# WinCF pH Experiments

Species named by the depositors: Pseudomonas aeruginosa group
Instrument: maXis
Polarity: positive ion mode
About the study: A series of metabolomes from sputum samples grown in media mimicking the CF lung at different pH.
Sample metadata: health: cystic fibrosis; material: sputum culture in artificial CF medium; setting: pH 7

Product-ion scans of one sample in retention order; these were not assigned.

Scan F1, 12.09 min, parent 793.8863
mass_to_charge <- c(87.0528, 124.0958, 125.0742, 158.9675, 164.0188, 177.1225, 180.1138, 205.1261, 206.9035, 216.9384, 237.1941, 264.2758, 272.1538, 286.3238, 289.2453, 335.2621, 435.3231, 463.3361, 472.2053, 499.7795, 505.1890, 508.5726, 508.6547, 509.5742, 509.6577, 510.5836, 522.6265, 545.9398, 549.9135, 561.5959, 563.6422, 588.5809, 649.5334, 659.3734, 667.5759, 674.7185)
relInt <- c(13, 12, 10, 12, 12, 12, 9, 13, 9, 11, 10, 11, 12, 11, 11, 10, 10, 10, 15, 10, 13, 100, 13, 52, 11, 9, 16, 9, 9, 11, 10, 12, 11, 10, 18, 10)

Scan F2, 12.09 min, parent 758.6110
mass_to_charge <- c(104.1168, 115.8365, 124.0891, 132.9991, 153.0658, 184.0837, 184.1208, 193.0169, 197.2375, 198.1347, 245.1055, 245.1615, 247.2200, 251.1391, 254.1756, 254.2485, 262.7946, 314.3115, 337.2852, 356.0856, 389.3222, 475.3959, 480.5644, 481.5679, 483.5816, 495.2880, 515.5444, 522.6212, 523.6122, 539.6138, 576.5327, 619.6409, 697.5317, 755.7523, 755.9215, 756.6082)
relInt <- c(7, 5, 6, 6, 8, 100, 6, 7, 5, 5, 5, 6, 8, 6, 6, 5, 7, 5, 6, 5, 7, 6, 10, 6, 5, 5, 6, 8, 5, 6, 6, 7, 14, 10, 6, 5)

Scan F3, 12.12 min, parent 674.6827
mass_to_charge <- c(95.0654, 107.9691, 111.0959, 124.0925, 127.1031, 147.1236, 156.1600, 163.1013, 165.1104, 166.0415, 166.1040, 166.1465, 167.1094, 167.1833, 168.0866, 169.1242, 227.2036, 239.1714, 240.2763, 264.2999, 285.2660, 321.2243, 324.9703, 325.2678, 347.2372, 354.2882, 487.5674, 494.5867, 509.5540, 510.5677, 574.2761, 589.5753, 617.6616, 653.4331, 672.6663, 674.6810)
relInt <- c(13, 13, 23, 38, 16, 12, 13, 13, 12, 14, 100, 15, 15, 12, 14, 15, 12, 12, 13, 12, 14, 20, 13, 12, 12, 13, 13, 16, 12, 15, 11, 16, 13, 12, 26, 49)

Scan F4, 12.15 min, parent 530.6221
mass_to_charge <- c(124.1147, 133.1048, 135.0245, 135.1654, 167.1375, 191.0626, 231.2086, 264.3211, 268.3374, 269.8734, 270.3210, 275.3185, 276.2825, 283.3018, 284.3367, 291.2772, 293.3130, 323.3448, 333.1880, 338.3899, 343.2834, 346.1425, 348.9962, 349.3208, 410.0833, 424.7365, 484.7302, 512.5562, 517.6952, 519.3882, 527.5984, 528.6458, 528.8041, 529.0693, 530.6229)
relInt <- c(7, 6, 4, 5, 7, 4, 7, 4, 4, 4, 4, 4, 4, 4, 5, 6, 5, 5, 5, 5, 6, 5, 5, 6, 4, 4, 5, 4, 6, 4, 5, 44, 4, 4, 100)

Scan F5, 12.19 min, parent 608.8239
mass_to_charge <- c(97.0986, 98.0845, 100.1389, 101.1020, 159.1236, 173.2020, 193.2477, 217.0213, 241.0336, 268.1740, 269.2821, 313.3474, 319.2837, 345.2835, 355.1450, 433.4225, 468.3905, 492.6817, 494.7009, 508.7558, 520.7099, 521.7134, 547.6865, 606.0540, 606.7375)
relInt <- c(36, 41, 41, 49, 48, 39, 38, 38, 39, 38, 41, 35, 46, 43, 44, 46, 38, 72, 74, 51, 100, 40, 51, 39, 50)

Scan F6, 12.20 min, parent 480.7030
mass_to_charge <- c(110.1440, 121.1099, 154.1800, 202.1436, 209.1798, 242.1559, 343.3244, 348.7990, 363.1418, 433.3727, 436.6503, 464.6686, 465.6747, 480.7024)
relInt <- c(1, 1, 1, 1, 1, 1, 1, 1, 1, 1, 1, 8, 2, 100)

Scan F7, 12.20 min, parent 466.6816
mass_to_charge <- c(81.9962, 123.0803, 133.1116, 136.1612, 138.1776, 176.1169, 177.2188, 209.1424, 209.2603, 244.1244, 278.2073, 293.2988, 301.2786, 307.0829, 313.0515, 328.3092, 338.8205, 342.2397, 343.3329, 354.3046, 366.3007, 373.3391, 391.3167, 394.7614, 414.9609, 421.4455, 429.3181, 446.4614, 463.4266, 464.2701, 466.6804)
relInt <- c(3, 4, 4, 4, 4, 4, 4, 4, 3, 3, 4, 3, 4, 3, 4, 4, 4, 3, 5, 5, 3, 4, 3, 3, 4, 3, 5, 4, 4, 4, 100)

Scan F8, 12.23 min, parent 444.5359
mass_to_charge <- c(109.0987, 113.9798, 118.1408, 133.1118, 134.1205, 149.1333, 155.1355, 163.1879, 199.1145, 239.2515, 252.2992, 272.1316, 276.3123, 293.2484, 306.1985, 308.1182, 311.2071, 316.1355, 319.8726, 329.2628, 347.2050, 353.2616, 354.2337, 360.0078, 369.3120, 382.3297, 397.3461, 399.3061, 400.2521, 401.3585, 402.3787, 406.2720, 412.4621, 413.7065, 441.3953, 444.5361)
relInt <- c(9, 8, 8, 8, 8, 8, 8, 10, 9, 8, 9, 9, 10, 9, 7, 11, 7, 10, 11, 9, 9, 8, 9, 10, 9, 12, 12, 10, 6, 8, 6, 10, 9, 9, 10, 100)

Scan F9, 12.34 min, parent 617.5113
mass_to_charge <- c(108.0831, 109.0702, 110.0708, 111.0927, 112.0927, 114.0530, 119.0854, 122.0691, 203.0704, 209.1113, 235.1286, 237.1079, 241.2394, 247.2005, 251.1319, 253.2627, 263.2060, 266.2493, 286.3130, 311.3106, 322.2449, 337.2671, 341.2285, 341.3019, 344.3383, 388.3997, 468.4468, 508.5308, 509.5339, 530.5223, 556.6166, 598.6309, 600.6412, 614.6041, 615.5374, 617.5089)
relInt <- c(10, 13, 26, 11, 14, 10, 9, 11, 10, 10, 13, 10, 10, 9, 10, 11, 11, 10, 10, 12, 8, 10, 10, 10, 11, 10, 12, 19, 8, 9, 9, 10, 10, 11, 9, 100)

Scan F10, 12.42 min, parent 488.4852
mass_to_charge <- c(119.0838, 124.0809, 125.1349, 159.0750, 173.0555, 195.0593, 209.1239, 211.0860, 227.2478, 248.2091, 260.1686, 262.1024, 263.2589, 287.3090, 288.1081, 291.1900, 302.1316, 305.1416, 306.3163, 343.2159, 344.2958, 387.1726, 435.2978, 443.3220, 455.9370, 457.5045, 463.8828, 465.5025, 467.6837, 469.4565, 479.0620, 485.5271, 486.5060, 488.4814)
relInt <- c(16, 18, 12, 13, 12, 16, 14, 12, 13, 13, 15, 15, 12, 17, 13, 17, 10, 9, 14, 20, 15, 12, 11, 12, 16, 13, 21, 10, 10, 9, 11, 14, 100, 13)

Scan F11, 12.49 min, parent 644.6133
mass_to_charge <- c(111.0973, 124.0926, 136.0896, 137.1106, 138.1037, 140.0886, 167.1045, 177.1200, 177.1517, 179.0883, 252.2790, 264.2724, 264.3256, 265.2701, 268.2667, 270.3250, 282.2781, 291.3576, 299.2893, 315.1229, 317.1692, 333.0093, 348.9270, 357.1661, 362.3464, 364.3166, 377.2302, 495.5620, 510.5615, 511.5489, 601.4465, 627.6304, 630.6425, 638.3225, 641.5457, 642.5325)
relInt <- c(15, 12, 14, 30, 22, 29, 14, 13, 14, 16, 13, 100, 17, 23, 12, 18, 13, 19, 13, 13, 15, 14, 16, 13, 14, 18, 13, 13, 13, 16, 15, 13, 17, 15, 15, 13)

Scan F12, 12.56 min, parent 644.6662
mass_to_charge <- c(82.8921, 110.0789, 111.1011, 135.0767, 136.0766, 136.1100, 137.0848, 139.1022, 140.0998, 164.0273, 166.1037, 167.0606, 177.1335, 177.1784, 179.1339, 194.1324, 204.1405, 211.2265, 252.2891, 255.2599, 264.2953, 282.2998, 290.9568, 349.3785, 361.3319, 375.3095, 387.3779, 387.4249, 509.6010, 510.5900, 574.3044, 588.5739, 592.5737, 619.4277, 636.5386, 644.6574)
relInt <- c(12, 18, 13, 13, 14, 16, 12, 14, 12, 12, 16, 14, 15, 17, 12, 14, 12, 15, 24, 12, 100, 27, 12, 12, 13, 12, 13, 14, 12, 21, 12, 12, 12, 13, 15, 66)

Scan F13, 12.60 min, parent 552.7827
mass_to_charge <- c(95.1102, 162.0987, 178.1507, 216.2566, 230.2158, 263.2137, 274.2219, 342.3864, 418.1176, 462.5114, 464.6674, 466.6765, 472.7086, 492.7109, 493.7061, 494.7292, 495.7136, 495.8021, 506.6578, 507.4367, 508.7130, 509.7200, 510.7217, 511.7230, 550.8034, 552.7844)
relInt <- c(15, 14, 13, 14, 17, 14, 13, 15, 14, 14, 33, 13, 13, 46, 30, 42, 13, 14, 14, 13, 79, 67, 24, 21, 100, 25)

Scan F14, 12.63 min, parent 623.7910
mass_to_charge <- c(111.1441, 112.1334, 113.1399, 115.1193, 116.1154, 121.0227, 121.1452, 135.0339, 153.1128, 177.1573, 265.3127, 272.2352, 279.2335, 298.3460, 344.3278, 355.4312, 379.9162, 483.5513, 494.6942, 508.6910, 509.7146, 510.7017, 511.7137, 514.6279, 521.1880, 575.7723, 584.7499, 587.8210, 605.7753, 607.7245, 615.8429, 621.5989, 621.7488, 622.2081)
relInt <- c(48, 44, 57, 56, 68, 45, 53, 52, 43, 51, 100, 53, 66, 44, 46, 53, 44, 53, 56, 96, 64, 89, 45, 48, 45, 43, 47, 44, 90, 42, 44, 77, 60, 99)

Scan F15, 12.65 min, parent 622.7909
mass_to_charge <- c(100.9036, 105.1022, 109.1349, 110.0986, 115.1193, 130.1354, 218.1048, 256.1006, 259.2023, 282.1180, 345.1326, 366.4104, 478.1198, 479.3551, 492.6849, 508.6916, 509.7020, 510.7143, 512.7186, 558.1857, 605.8004, 618.5844, 619.7788, 620.7700, 620.8356, 622.7925)
relInt <- c(42, 34, 40, 34, 38, 29, 29, 29, 38, 32, 32, 34, 32, 29, 42, 58, 65, 54, 33, 35, 36, 37, 100, 50, 29, 47)

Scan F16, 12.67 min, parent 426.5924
mass_to_charge <- c(107.1142, 111.1138, 140.1232, 141.1322, 142.1425, 152.1295, 165.1347, 165.2063, 167.0306, 189.1765, 206.9096, 225.8523, 244.0690, 305.3294, 311.2845, 336.4018, 373.3112, 380.3039)
relInt <- c(56, 62, 100, 80, 52, 100, 80, 74, 65, 65, 62, 53, 86, 64, 73, 61, 59, 52)

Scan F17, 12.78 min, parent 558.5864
mass_to_charge <- c(149.0096, 167.1107, 226.2605, 226.9608, 229.1250, 250.1619, 253.1576, 255.0874, 255.2875, 268.3190, 269.2413, 277.2355, 281.1281, 293.1798, 309.1887, 321.2796, 324.3439, 340.0926, 343.2267, 361.2256, 382.2839, 409.3463, 426.4325, 490.3997, 502.1164, 511.4915, 516.5299, 517.4338, 517.4836, 540.5757, 541.5328, 555.4991, 555.6018, 556.1411, 556.6143, 558.5827)
relInt <- c(16, 8, 10, 17, 8, 12, 9, 8, 8, 12, 10, 11, 9, 9, 8, 8, 10, 11, 8, 9, 12, 9, 9, 10, 13, 15, 9, 10, 10, 8, 9, 8, 8, 9, 33, 100)

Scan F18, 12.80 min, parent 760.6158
mass_to_charge <- c(155.0609, 163.0423, 180.1127, 184.0830, 185.0825, 186.0783, 264.2837, 267.1546, 271.9979, 283.2418, 286.3313, 295.1196, 336.1741, 341.3254, 344.3250, 369.3863, 400.2399, 454.8235, 494.5872, 495.6010, 496.3647, 510.5830, 522.6423, 522.6923, 536.4886, 536.6544, 575.5413, 586.1526, 617.5475, 632.5974, 700.6462, 742.6673, 757.6192, 757.7361, 758.5859, 758.6321)
relInt <- c(6, 7, 7, 100, 16, 8, 5, 9, 7, 7, 7, 6, 5, 6, 5, 7, 5, 6, 18, 20, 6, 6, 5, 8, 6, 5, 5, 6, 7, 6, 5, 7, 7, 6, 9, 7)

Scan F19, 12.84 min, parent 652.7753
mass_to_charge <- c(114.1133, 119.0869, 121.1283, 136.1592, 143.1132, 149.1681, 189.1680, 191.2270, 211.2490, 264.3299, 265.3302, 268.7463, 282.3453, 347.3276, 353.4367, 381.3987, 383.4708, 388.4582, 394.4525, 400.2261, 412.4562, 419.4420, 444.2473, 448.4641, 454.6529, 492.6694, 521.9343, 536.7101, 537.7180, 540.7261, 585.7408, 605.7313, 616.7401, 616.8295, 634.7512, 636.8173)
relInt <- c(9, 9, 11, 11, 10, 15, 9, 11, 11, 100, 44, 13, 16, 10, 10, 9, 13, 10, 11, 12, 10, 11, 11, 10, 14, 13, 12, 26, 17, 11, 11, 12, 22, 9, 9, 11)

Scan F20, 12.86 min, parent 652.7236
mass_to_charge <- c(112.1074, 113.1199, 121.1197, 124.1067, 149.1596, 150.1518, 193.8191, 244.2501, 247.2761, 250.2905, 252.3080, 253.3108, 254.3206, 255.1814, 258.2230, 263.3048, 264.3074, 265.3094, 266.3159, 282.3221, 283.3287, 310.3340, 313.2932, 353.3014, 361.3617, 370.4344, 409.4694, 536.6594, 537.6508, 539.6827, 581.4337, 616.6755, 634.7552, 636.6247, 649.5269, 649.8591)
relInt <- c(9, 7, 8, 11, 9, 11, 8, 7, 8, 11, 23, 15, 8, 7, 7, 9, 100, 24, 7, 28, 7, 8, 7, 7, 7, 7, 8, 9, 7, 7, 10, 8, 7, 7, 9, 13)

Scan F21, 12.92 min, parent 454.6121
mass_to_charge <- c(90.9956, 97.1025, 119.1083, 156.1781, 179.1840, 207.1524, 215.1559, 226.0038, 228.2899, 269.1777, 281.0110, 334.3229, 347.0404, 350.2625, 375.3335, 397.8655, 425.9678, 437.8040)
relInt <- c(68, 81, 82, 67, 71, 74, 69, 69, 72, 100, 71, 72, 68, 82, 81, 67, 71, 68)

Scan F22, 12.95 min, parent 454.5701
mass_to_charge <- c(99.9705, 107.0997, 111.1217, 130.1144, 137.1504, 184.2372, 197.2239, 199.8625, 200.2336, 202.2443, 212.2688, 226.2875, 230.2876, 231.2942, 239.1355, 255.1243, 255.2704, 258.3207, 259.1600, 259.3150, 270.0733, 272.1616, 283.1351, 283.2722, 286.3508, 300.3722, 329.2699, 369.9496, 399.7661, 435.2882, 441.8325, 452.5449)
relInt <- c(35, 28, 30, 26, 26, 26, 24, 29, 25, 35, 34, 100, 85, 54, 25, 26, 34, 90, 25, 33, 27, 29, 24, 27, 47, 27, 29, 34, 26, 27, 34, 56)

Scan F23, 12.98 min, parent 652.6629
mass_to_charge <- c(112.0816, 133.1080, 148.9876, 174.1156, 207.1370, 211.2136, 211.2367, 247.1127, 250.2776, 252.2703, 262.2790, 263.2998, 264.1811, 264.2841, 264.3265, 265.2926, 282.2975, 284.3076, 285.1629, 301.2305, 381.3303, 386.3112, 435.9989, 454.5252, 465.3705, 496.5631, 536.6068, 538.6179, 553.3591, 588.6234, 604.6704, 620.0421, 631.6686, 632.7432, 650.6298, 650.7130)
relInt <- c(9, 13, 12, 12, 9, 11, 12, 12, 9, 30, 14, 11, 10, 100, 10, 37, 22, 12, 10, 10, 12, 11, 10, 10, 11, 15, 10, 14, 10, 10, 10, 10, 10, 10, 14, 11)

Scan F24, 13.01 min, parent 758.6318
mass_to_charge <- c(104.1129, 117.0859, 124.0948, 125.0130, 125.0441, 147.0016, 184.0882, 185.0914, 186.2200, 219.1867, 245.1647, 247.0826, 261.1476, 294.9619, 313.3511, 322.3062, 339.3122, 355.1276, 365.3709, 375.2052, 399.2553, 421.3672, 478.3583, 483.5718, 485.4800, 494.5999, 573.5308, 574.5398, 603.5815, 619.5183, 697.5070, 712.5916, 713.6197, 753.8492, 755.7296, 756.7145)
relInt <- c(5, 5, 4, 5, 4, 13, 100, 18, 4, 5, 4, 8, 6, 4, 7, 4, 4, 4, 5, 4, 4, 5, 4, 4, 4, 19, 7, 4, 4, 4, 6, 7, 4, 4, 4, 4)

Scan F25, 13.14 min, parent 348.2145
mass_to_charge <- c(97.0037, 121.0757, 124.0908, 148.0874, 149.0432, 149.0602, 149.0844, 165.1243, 166.0909, 171.0722, 180.0954, 189.1186, 190.1252, 191.0912, 204.7926, 206.1389, 207.1203, 207.1471, 217.0693, 219.1477, 228.0494, 229.1072, 230.1389, 231.1396, 233.1293, 247.1525, 248.1496, 249.1455, 264.1279, 273.1686, 289.1860, 290.1331, 290.1773, 291.1295, 331.2367, 346.1428)
relInt <- c(8, 6, 7, 32, 8, 8, 8, 18, 8, 6, 7, 9, 10, 12, 9, 20, 6, 6, 9, 7, 7, 9, 100, 23, 13, 8, 7, 6, 8, 8, 8, 7, 7, 7, 7, 6)

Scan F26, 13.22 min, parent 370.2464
mass_to_charge <- c(103.1189, 107.0618, 124.0857, 125.0906, 148.0853, 164.9272, 165.1140, 168.1645, 184.8797, 186.9116, 189.0982, 192.1142, 201.1134, 202.0928, 214.1411, 230.1366, 232.1008, 237.1152, 241.1080, 255.1814, 264.1465, 268.2750, 271.1314, 271.1709, 272.1424, 272.1699, 293.1603, 313.1303, 313.1688, 314.1583, 324.3333, 325.3292, 345.2214)
relInt <- c(6, 13, 100, 12, 28, 11, 13, 5, 13, 16, 13, 10, 8, 9, 15, 7, 10, 8, 11, 5, 8, 10, 6, 13, 24, 10, 10, 10, 11, 10, 9, 14, 11)

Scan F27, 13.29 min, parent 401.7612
mass_to_charge <- c(67.9868, 104.1026, 159.0510, 163.0099, 184.0707, 198.9635, 206.9230, 226.0188, 233.1264, 241.9862, 250.9373, 251.1183, 252.1210, 256.0033, 258.0398, 258.1439, 264.2710, 293.1477, 294.1683, 295.1956, 313.2043, 314.6669, 321.2064, 331.2196, 332.2232, 337.2041, 339.2198, 340.2285, 357.2285, 357.3226, 362.2467, 362.7618, 371.7623, 375.1931, 379.4055, 380.7726)
relInt <- c(20, 35, 25, 31, 37, 44, 28, 28, 26, 20, 20, 21, 23, 31, 22, 22, 28, 19, 21, 30, 28, 28, 26, 48, 20, 47, 81, 22, 100, 21, 34, 31, 23, 22, 20, 29)

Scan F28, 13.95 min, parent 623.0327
mass_to_charge <- c(120.9774, 127.0511, 158.9558, 212.9104, 289.9575, 290.9263, 307.9544, 311.0037, 325.2086, 330.8753, 331.9464, 336.9593, 391.9792, 393.9598, 413.9796, 416.0002, 431.8173, 436.8007, 453.1529, 456.9819, 458.0193, 468.8152, 469.5084, 475.9903, 477.6797, 477.9773, 478.9796, 481.9510, 494.0438, 506.7562, 540.0072, 540.9980, 556.7318, 558.0881, 613.0224, 623.0237)
relInt <- c(18, 20, 17, 15, 17, 23, 16, 19, 17, 16, 16, 18, 16, 20, 19, 21, 28, 21, 16, 18, 17, 23, 19, 43, 16, 18, 17, 16, 16, 20, 86, 29, 17, 17, 16, 100)
